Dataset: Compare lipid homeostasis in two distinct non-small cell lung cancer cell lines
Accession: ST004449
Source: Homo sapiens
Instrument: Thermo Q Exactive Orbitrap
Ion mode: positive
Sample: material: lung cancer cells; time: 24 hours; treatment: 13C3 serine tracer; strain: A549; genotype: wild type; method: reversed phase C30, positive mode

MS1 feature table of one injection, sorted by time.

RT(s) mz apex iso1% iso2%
1207 695.644 3.8e5 59 -
1207 812.705 1.8e5 - -
1207 675.677 1.8e5 58 -
1207 724.728 1.5e5 - -
1207 815.732 1.4e5 - -
1208 365.320 2.6e5 - -
1208 526.316 2.0e5 - -
1208 996.909 1.9e5 77 -
1208 709.612 1.7e5 - -
1208 456.237 1.7e5 - -
1208 842.663 1.5e5 - -
1208 799.739 1.5e5 - -
1210 816.647 2.8e5 - -
1211 698.627 4.6e5 - -
1212 699.637 4.7e5 - -
1212 635.560 3.4e5 - -
1212 1666.456 2.9e5 - -
1212 311.258 1.6e5 - -
1213 991.947 1.6e5 - -
1213 1021.831 1.5e5 - -
1214 949.868 4.5e5 55 -
1214 1024.938 4.2e5 - -
1214 1161.909 4.2e5 76 44
1214 520.509 4.0e5 47 -
1214 742.647 2.1e5 - -
1214 522.515 1.9e5 - -
1215 1264.116 4.7e5 88 -
1215 921.312 3.3e5 81 -
1215 734.606 2.9e5 49 -
1215 762.637 2.1e5 - -
1215 1309.174 1.9e5 - -
1216 764.632 1.7e5 - -
1216 1082.993 1.7e5 - -
1217 663.675 3.8e5 - -
1217 817.707 2.1e5 - -
1217 708.733 1.5e5 - -
1217 1364.192 2.2e5 99 -
1218 652.671 2.4e5 - -
1218 467.262 2.2e5 - -
1218 696.647 1.8e5 - -
1218 709.612 1.6e5 - -
1218 851.621 1.6e5 - -
1218 609.592 1.5e5 - -
1218 402.356 1.5e5 - -
1218 356.279 1.4e5 - -
1219 664.679 2.0e5 - -
1219 356.227 1.7e5 - -
1220 495.274 1.6e5 - -
1220 547.288 1.5e5 - -
1221 800.688 1.9e5 - -
1221 427.209 1.4e5 - -
1221 315.253 1.4e5 - -
1222 420.339 2.1e5 - -
1223 953.864 4.2e5 68 38
1223 1055.299 3.8e5 - -
1223 1054.296 3.4e5 - -
1224 797.750 4.6e5 - -
1224 842.806 4.0e5 56 -
1224 796.713 1.9e5 - -
1224 1740.473 1.7e5 - -
1225 519.405 1.7e5 - -
1225 815.779 1.6e5 - -
1225 421.322 1.4e5 - -
1227 734.774 2.0e5 - -
1227 724.728 1.8e5 - -
1227 715.599 1.6e5 - -
1227 791.691 1.5e5 - -
1227 1346.242 1.5e5 - -
1227 326.262 1.5e5 - -
1228 981.901 3.5e5 - -
1228 734.695 2.4e5 - -
1228 645.542 1.5e5 - -
1228 656.582 1.4e5 - -
1229 619.527 4.8e5 51 -
1229 1366.207 3.6e5 105 -
1229 712.719 1.9e5 - -
1229 643.605 3.3e5 - -
1229 1310.171 2.6e5 - -
1229 962.735 1.7e5 - -
1230 1297.173 4.7e5 104 47
1230 873.749 2.6e5 - -
1230 313.273 2.2e5 - -
1230 866.648 1.9e5 - -
1230 531.407 1.6e5 - -
1231 1340.224 2.1e5 - -
1231 754.740 1.6e5 - -
1232 1027.911 2.8e5 - -
1232 1007.862 2.1e5 - -
1232 1304.088 1.6e5 - -
1233 994.329 3.3e5 76 74
1233 801.685 2.0e5 - -
1233 577.949 1.4e5 - -
1234 814.689 4.1e5 - -
1234 816.693 1.7e5 - -
1234 673.528 1.6e5 - -
1234 803.691 1.4e5 - -
1235 630.618 4.1e5 - -
1235 631.622 3.2e5 - -
1235 672.614 2.8e5 - -
1235 799.739 1.7e5 - -
